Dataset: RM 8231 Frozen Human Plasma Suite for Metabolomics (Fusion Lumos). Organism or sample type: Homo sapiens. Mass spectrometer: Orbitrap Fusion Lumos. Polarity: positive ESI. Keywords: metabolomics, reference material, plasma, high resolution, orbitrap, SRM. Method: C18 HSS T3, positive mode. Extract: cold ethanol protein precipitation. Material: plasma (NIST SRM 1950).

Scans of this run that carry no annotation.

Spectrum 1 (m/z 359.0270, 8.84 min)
(55.032, 22),(57.069, 28),(61.010, 36),(71.085, 40),(73.046, 667),(91.057, 876),(195.175, 25),(258.016, 24),(287.006, 29),(313.204, 55),(324.986, 96),(326.968, 68),(341.017, 80),(342.996, 194),(344.976, 851),(359.027, 999)

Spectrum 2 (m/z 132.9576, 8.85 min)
(56.942, 74),(58.997, 26),(68.982, 489),(72.937, 39),(77.008, 23),(86.992, 785),(90.947, 24),(91.023, 51),(101.008, 39),(104.907, 81),(105.002, 999),(105.069, 37),(119.018, 186),(123.013, 153)

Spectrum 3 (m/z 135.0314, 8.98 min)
(56.964, 509),(70.980, 158),(79.054, 36),(84.959, 999),(88.990, 104),(95.048, 23),(102.969, 127),(107.000, 87)

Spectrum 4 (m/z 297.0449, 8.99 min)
(56.964, 40),(73.046, 78),(84.959, 321),(91.056, 42),(93.087, 35),(95.084, 42),(98.975, 48),(109.914, 40),(121.100, 43),(132.025, 33),(225.042, 38),(251.088, 60),(265.019, 46),(266.997, 196),(267.027, 50),(283.029, 999),(285.011, 59),(285.045, 369),(297.045, 921)

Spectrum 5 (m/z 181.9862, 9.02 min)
(55.934, 555),(56.964, 150),(72.936, 110),(73.944, 67),(84.959, 999),(85.962, 315),(90.947, 328),(91.955, 245),(102.947, 70),(102.970, 144),(103.954, 101),(103.982, 116),(104.962, 69),(105.970, 81),(119.949, 140),(121.992, 195),(136.008, 133),(136.075, 67),(140.003, 80),(150.026, 249),(164.041, 159),(168.055, 100)

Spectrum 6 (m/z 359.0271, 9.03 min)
(71.085, 31),(73.046, 740),(75.043, 29),(76.028, 27),(91.056, 792),(96.033, 32),(107.052, 45),(324.986, 119),(326.963, 60),(341.017, 94),(342.996, 152),(344.976, 879),(359.027, 999)

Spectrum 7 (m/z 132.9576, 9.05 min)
(56.942, 67),(58.997, 26),(68.982, 465),(72.936, 42),(73.013, 21),(77.008, 24),(86.992, 790),(90.947, 22),(91.023, 55),(101.008, 36),(104.907, 84),(105.002, 999),(105.069, 36),(119.018, 185),(123.013, 152)

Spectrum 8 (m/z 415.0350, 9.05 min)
(61.010, 36),(62.989, 21),(73.046, 703),(80.947, 35),(91.056, 932),(105.072, 28),(107.966, 59),(313.202, 46),(326.966, 76),(331.215, 24),(344.975, 999),(345.024, 22),(399.002, 24),(415.034, 215)

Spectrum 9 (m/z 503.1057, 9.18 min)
(73.046, 254),(91.057, 278),(107.966, 68),(149.044, 291),(167.054, 610),(221.083, 25),(239.093, 156),(281.050, 107),(283.029, 80),(299.060, 999),(344.974, 289),(359.026, 106),(415.033, 137)

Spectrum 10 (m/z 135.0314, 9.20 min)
(56.964, 516),(70.980, 160),(79.054, 33),(84.959, 999),(88.990, 112),(95.048, 21),(102.969, 123),(107.000, 96),(107.048, 22),(120.980, 20)

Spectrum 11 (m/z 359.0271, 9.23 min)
(57.069, 29),(69.069, 39),(73.046, 790),(91.056, 963),(107.051, 56),(309.775, 37),(313.201, 31),(324.985, 149),(326.966, 100),(341.019, 101),(342.994, 190),(344.925, 42),(344.974, 985),(359.025, 999)

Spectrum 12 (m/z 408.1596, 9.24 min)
(182.055, 331),(192.075, 38),(210.086, 999),(211.089, 36),(212.091, 30),(350.184, 22),(408.161, 688)

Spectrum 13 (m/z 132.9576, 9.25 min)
(56.942, 62),(58.997, 26),(68.982, 473),(72.936, 34),(77.008, 28),(86.992, 765),(90.947, 22),(91.023, 53),(101.007, 33),(104.907, 75),(105.002, 999),(105.069, 37),(119.018, 185),(123.013, 156)

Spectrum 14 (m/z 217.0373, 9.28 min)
(55.054, 40),(56.964, 595),(81.069, 26),(84.959, 999),(97.101, 21),(102.969, 118),(105.069, 21),(120.980, 37),(133.100, 24),(143.037, 22),(156.975, 21),(161.047, 68),(173.005, 20),(179.058, 33),(189.042, 59),(192.910, 23),(202.962, 28),(207.054, 35)

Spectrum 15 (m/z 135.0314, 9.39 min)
(56.964, 521),(70.980, 167),(79.053, 30),(84.959, 999),(88.990, 117),(102.969, 125),(107.000, 97)

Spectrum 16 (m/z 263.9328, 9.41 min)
(56.964, 95),(81.069, 70),(84.959, 999),(95.085, 48),(102.970, 138),(130.932, 41),(130.989, 39),(158.926, 47),(235.974, 67),(249.915, 54)

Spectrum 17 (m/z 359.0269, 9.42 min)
(59.921, 27),(73.046, 741),(75.043, 32),(91.057, 870),(93.053, 29),(97.938, 30),(107.050, 40),(164.813, 31),(253.715, 31),(313.204, 70),(324.987, 164),(326.969, 55),(341.018, 92),(342.998, 123),(344.976, 898),(359.027, 999)

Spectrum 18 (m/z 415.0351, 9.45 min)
(73.046, 629),(79.020, 23),(80.947, 24),(91.056, 928),(105.072, 29),(107.966, 42),(313.203, 33),(326.965, 70),(331.214, 22),(344.925, 26),(344.974, 999),(345.025, 25),(415.035, 230)

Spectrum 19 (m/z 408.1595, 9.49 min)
(80.947, 22),(107.966, 41),(136.050, 161),(154.059, 28),(164.045, 156),(164.081, 232),(166.060, 443),(166.096, 37),(176.081, 71),(182.055, 57),(182.092, 58),(192.076, 341),(194.059, 53),(194.091, 999),(194.112, 29),(209.083, 62),(210.086, 643),(212.101, 28),(235.099, 26),(237.114, 31),(280.119, 51),(390.167, 284)

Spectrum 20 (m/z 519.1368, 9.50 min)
(73.046, 211),(91.057, 227),(107.966, 34),(149.044, 170),(167.054, 425),(181.070, 28),(223.062, 37),(225.042, 61),(239.094, 88),(281.051, 107),(283.029, 80),(299.060, 999),(344.974, 243),(359.027, 75),(415.034, 104)

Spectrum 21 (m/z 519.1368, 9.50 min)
(73.046, 310),(91.057, 366),(107.966, 284),(149.044, 226),(150.044, 97),(158.006, 49),(167.054, 550),(168.055, 153),(225.041, 59),(239.094, 95),(240.096, 78),(281.051, 107),(282.052, 118),(283.027, 89),(299.061, 842),(300.061, 999),(344.975, 185),(345.975, 256),(359.031, 57),(360.029, 87),(416.033, 117),(419.797, 51)

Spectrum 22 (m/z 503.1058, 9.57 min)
(73.046, 241),(91.057, 299),(107.966, 51),(149.044, 264),(167.054, 643),(221.082, 36),(225.042, 26),(239.093, 170),(281.050, 114),(283.029, 71),(299.060, 999),(344.974, 300),(359.026, 131),(415.034, 160)

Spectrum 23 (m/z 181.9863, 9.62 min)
(55.934, 577),(56.964, 104),(72.937, 95),(73.944, 72),(84.959, 999),(85.962, 346),(90.947, 392),(91.955, 224),(102.947, 97),(102.969, 105),(103.955, 75),(103.982, 79),(105.970, 81),(108.958, 65),(119.949, 115),(121.993, 242),(136.008, 155),(140.003, 140),(150.025, 247),(154.019, 97),(164.041, 149),(168.054, 73)

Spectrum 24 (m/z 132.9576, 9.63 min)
(56.942, 64),(58.997, 26),(59.930, 22),(68.981, 479),(72.936, 39),(77.008, 23),(86.992, 797),(90.947, 21),(91.023, 56),(101.007, 37),(104.907, 76),(105.002, 999),(105.069, 39),(109.034, 21),(119.018, 184),(123.013, 154)

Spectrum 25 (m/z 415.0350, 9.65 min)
(61.010, 28),(73.046, 708),(75.025, 21),(80.947, 29),(91.056, 928),(105.072, 29),(107.966, 62),(167.055, 25),(313.202, 64),(326.965, 66),(331.214, 24),(344.926, 29),(344.975, 999),(345.023, 21),(415.035, 246)

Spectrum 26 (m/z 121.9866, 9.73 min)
(56.964, 129),(57.934, 999),(58.932, 22),(59.940, 77),(65.038, 31),(66.041, 27),(67.054, 29),(71.951, 65),(79.054, 40),(80.049, 20),(93.056, 23),(94.064, 47),(95.048, 37),(107.072, 28),(107.971, 161)

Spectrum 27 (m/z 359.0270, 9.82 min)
(57.069, 34),(73.046, 683),(91.057, 843),(107.051, 40),(129.001, 29),(167.142, 37),(175.827, 32),(269.088, 30),(324.986, 112),(326.965, 58),(331.675, 34),(341.019, 62),(342.996, 134),(344.975, 999),(359.026, 989)

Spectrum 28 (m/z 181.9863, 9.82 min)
(55.934, 524),(56.964, 102),(72.936, 98),(73.944, 64),(84.959, 999),(85.962, 319),(90.947, 375),(91.955, 212),(102.970, 136),(103.955, 75),(103.983, 68),(104.962, 61),(105.970, 106),(108.958, 76),(119.949, 90),(121.992, 219),(136.008, 151),(136.075, 73),(140.003, 109),(150.025, 188),(154.019, 126),(164.041, 124)

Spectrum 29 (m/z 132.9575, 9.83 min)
(56.942, 62),(58.997, 24),(59.930, 21),(68.982, 456),(72.936, 36),(77.008, 21),(86.992, 758),(90.947, 22),(91.023, 49),(91.053, 20),(101.008, 34),(104.907, 70),(105.002, 999),(105.069, 38),(119.018, 180),(123.013, 151)

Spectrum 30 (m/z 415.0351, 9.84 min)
(61.010, 31),(73.046, 685),(80.947, 24),(89.059, 35),(91.056, 950),(107.966, 79),(167.054, 21),(313.203, 44),(326.964, 76),(344.926, 38),(344.974, 999),(345.024, 29),(399.004, 35),(415.035, 270)

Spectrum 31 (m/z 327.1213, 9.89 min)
(56.964, 53),(57.069, 36),(71.084, 24),(81.069, 28),(84.959, 999),(95.084, 32),(102.969, 96),(193.135, 24),(233.033, 23),(267.100, 74),(285.110, 338),(295.094, 70),(303.120, 233),(313.105, 476),(313.202, 79)

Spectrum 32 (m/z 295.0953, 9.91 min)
(56.964, 172),(57.069, 43),(84.959, 999),(95.085, 56),(102.970, 114),(267.927, 87),(283.089, 47),(285.112, 144)

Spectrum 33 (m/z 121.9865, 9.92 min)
(56.964, 148),(57.934, 999),(58.932, 22),(59.940, 81),(66.041, 32),(70.980, 20),(71.951, 56),(77.038, 20),(79.053, 39),(80.049, 25),(94.064, 47),(95.048, 34),(107.072, 23),(107.971, 167)

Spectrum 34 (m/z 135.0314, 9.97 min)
(56.964, 734),(70.980, 82),(74.975, 25),(79.053, 29),(84.959, 999),(88.990, 76),(95.048, 25),(102.969, 167),(107.000, 132),(116.985, 25),(120.980, 67),(121.016, 33),(125.010, 93)

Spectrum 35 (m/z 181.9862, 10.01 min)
(55.934, 493),(56.964, 106),(72.937, 66),(84.959, 999),(85.962, 324),(90.947, 351),(91.955, 180),(102.947, 57),(102.969, 102),(103.973, 53),(103.982, 87),(104.963, 54),(105.970, 98),(108.957, 75),(119.950, 92),(121.992, 213),(136.008, 145),(140.003, 126),(150.026, 254),(154.018, 117),(164.041, 135),(168.055, 85)

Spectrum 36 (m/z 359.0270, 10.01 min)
(51.031, 29),(73.046, 692),(91.056, 808),(93.053, 44),(107.051, 49),(254.081, 81),(289.005, 43),(313.201, 65),(324.984, 149),(326.965, 67),(331.213, 35),(341.020, 87),(342.996, 129),(344.974, 999),(359.025, 984)

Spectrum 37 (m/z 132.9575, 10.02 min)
(56.942, 72),(58.997, 24),(59.930, 26),(68.981, 480),(72.936, 39),(77.008, 25),(86.992, 756),(90.947, 20),(91.023, 49),(101.007, 38),(104.907, 78),(105.002, 999),(105.069, 37),(119.018, 193),(123.013, 153)

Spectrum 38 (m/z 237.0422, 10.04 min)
(55.054, 41),(56.964, 160),(69.069, 36),(73.046, 330),(81.069, 38),(84.959, 60),(91.056, 274),(107.051, 143),(151.006, 56),(169.016, 58),(177.021, 69),(187.006, 69),(187.026, 34),(195.031, 50),(197.048, 41),(205.016, 470),(207.031, 34),(209.047, 77),(215.057, 50),(223.026, 999),(223.062, 592),(225.078, 45)

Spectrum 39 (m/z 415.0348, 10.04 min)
(61.010, 26),(73.046, 706),(75.025, 34),(80.947, 33),(91.056, 976),(105.072, 27),(107.965, 58),(244.984, 47),(313.204, 40),(326.965, 91),(331.213, 34),(344.926, 33),(344.975, 999),(345.024, 22),(399.001, 22),(415.035, 219)

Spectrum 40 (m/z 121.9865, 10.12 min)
(56.964, 117),(57.934, 999),(59.940, 56),(66.041, 27),(67.054, 30),(71.951, 60),(79.053, 40),(80.049, 23),(94.064, 42),(95.048, 49),(107.072, 25),(107.971, 190)

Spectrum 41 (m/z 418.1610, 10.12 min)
(57.069, 65),(73.046, 161),(84.959, 52),(91.056, 190),(107.966, 221),(168.056, 999),(186.067, 191),(212.867, 53),(346.973, 68),(347.972, 133),(362.099, 97),(418.159, 70)

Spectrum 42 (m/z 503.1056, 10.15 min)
(73.046, 262),(91.057, 316),(107.966, 65),(149.044, 308),(167.055, 662),(221.083, 45),(239.094, 147),(281.050, 116),(283.030, 70),(299.060, 999),(344.975, 297),(359.027, 125),(415.035, 130)

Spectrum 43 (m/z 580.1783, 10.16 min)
(53.950, 50),(73.046, 71),(107.966, 112),(180.039, 53),(208.070, 665),(404.147, 999)

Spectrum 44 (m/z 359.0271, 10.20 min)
(55.054, 30),(57.069, 38),(62.901, 32),(68.102, 32),(73.046, 672),(84.959, 88),(91.057, 815),(93.053, 33),(107.052, 34),(178.016, 40),(178.031, 268),(183.122, 28),(313.107, 106),(313.204, 40),(324.985, 138),(326.967, 107),(331.118, 38),(341.017, 59),(342.995, 137),(344.975, 999),(359.026, 909)

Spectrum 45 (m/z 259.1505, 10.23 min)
(58.962, 391),(84.959, 999),(93.107, 391),(168.925, 461),(183.947, 939),(186.934, 605)

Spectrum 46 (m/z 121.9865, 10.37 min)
(56.964, 136),(57.934, 999),(59.940, 85),(60.957, 21),(66.041, 24),(67.054, 28),(70.980, 24),(71.951, 50),(71.983, 23),(79.053, 38),(80.049, 20),(93.056, 22),(94.064, 61),(95.048, 41),(107.971, 171)

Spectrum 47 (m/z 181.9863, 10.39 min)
(55.934, 498),(56.964, 128),(72.936, 92),(84.959, 999),(85.962, 333),(90.947, 310),(91.955, 190),(102.947, 66),(102.970, 102),(103.982, 74),(104.963, 50),(105.963, 49),(105.970, 75),(119.949, 68),(121.992, 231),(125.053, 49),(136.008, 110),(140.003, 99),(150.026, 184),(154.018, 120),(164.041, 129),(168.055, 74)

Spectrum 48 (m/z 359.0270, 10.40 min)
(73.046, 619),(91.056, 678),(199.245, 30),(209.214, 26),(313.201, 33),(324.984, 99),(326.967, 74),(341.015, 63),(342.995, 150),(344.974, 999),(359.025, 769)

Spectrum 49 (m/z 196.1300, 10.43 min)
(55.934, 996),(72.936, 71),(73.944, 269),(74.952, 66),(90.947, 215),(91.955, 999),(102.947, 38),(103.955, 231),(104.963, 36),(105.934, 32),(105.970, 57),(108.958, 31),(117.944, 31),(118.941, 90),(119.949, 525),(121.965, 37),(136.952, 67),(139.069, 133),(149.960, 214),(167.971, 100),(168.055, 37),(196.130, 187)

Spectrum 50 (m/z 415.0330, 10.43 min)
(61.010, 37),(62.989, 25),(73.046, 747),(80.947, 28),(91.056, 962),(107.966, 68),(313.201, 36),(326.965, 78),(344.926, 28),(344.975, 999),(345.025, 20),(399.003, 34),(415.035, 220)

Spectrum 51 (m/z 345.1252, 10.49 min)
(84.959, 601),(91.056, 67),(123.041, 65),(150.036, 74),(178.031, 999),(284.917, 185),(302.928, 132),(326.966, 87)

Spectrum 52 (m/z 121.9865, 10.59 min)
(56.964, 119),(57.934, 999),(59.940, 90),(66.041, 25),(70.980, 29),(71.951, 50),(71.983, 23),(79.054, 36),(80.049, 24),(94.064, 45),(95.048, 36),(107.971, 179)

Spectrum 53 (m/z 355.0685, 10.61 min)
(57.070, 42),(61.010, 38),(73.046, 667),(74.046, 108),(74.050, 72),(91.057, 999),(92.056, 149),(107.966, 85),(221.106, 47),(269.978, 91),(285.008, 298),(286.009, 611)

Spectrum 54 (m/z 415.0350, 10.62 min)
(61.010, 22),(73.046, 744),(75.026, 27),(80.947, 54),(91.056, 927),(105.072, 31),(107.966, 80),(313.202, 46),(326.965, 78),(327.659, 21),(331.211, 22),(344.974, 999),(415.034, 242)

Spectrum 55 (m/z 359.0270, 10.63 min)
(57.069, 31),(61.010, 30),(73.046, 557),(81.069, 39),(91.056, 704),(93.053, 34),(95.085, 41),(107.052, 45),(126.975, 30),(313.204, 84),(324.985, 110),(326.966, 78),(331.214, 41),(341.017, 82),(342.995, 153),(344.975, 999),(359.025, 848)

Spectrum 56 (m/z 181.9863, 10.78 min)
(55.934, 468),(56.964, 115),(72.937, 82),(84.959, 999),(85.962, 363),(90.947, 322),(91.955, 143),(102.947, 58),(102.969, 125),(103.982, 51),(104.963, 51),(105.970, 53),(108.957, 81),(119.949, 81),(121.992, 214),(136.008, 119),(136.074, 69),(140.003, 125),(150.026, 198),(150.045, 45),(154.019, 124),(164.041, 105)

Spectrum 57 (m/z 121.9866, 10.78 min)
(56.964, 126),(57.934, 999),(58.932, 20),(59.940, 99),(65.038, 20),(66.041, 27),(71.951, 60),(79.053, 43),(80.049, 24),(94.064, 37),(95.049, 29),(107.073, 21),(107.971, 171)

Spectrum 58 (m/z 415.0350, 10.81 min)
(61.010, 31),(73.046, 696),(75.025, 23),(80.947, 23),(91.056, 942),(107.966, 65),(221.105, 21),(222.109, 41),(313.203, 53),(326.967, 64),(344.926, 33),(344.974, 999),(415.034, 221)

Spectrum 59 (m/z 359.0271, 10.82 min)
(57.069, 46),(73.046, 619),(84.958, 29),(91.056, 690),(95.085, 33),(105.072, 38),(107.052, 55),(313.201, 66),(324.985, 114),(326.965, 97),(341.015, 66),(342.994, 117),(344.974, 999),(359.025, 789)

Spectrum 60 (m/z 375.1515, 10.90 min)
(73.046, 22),(91.057, 46),(148.050, 406),(148.086, 87),(149.053, 209),(149.089, 50),(176.081, 999),(177.084, 848),(178.087, 21),(361.025, 36)
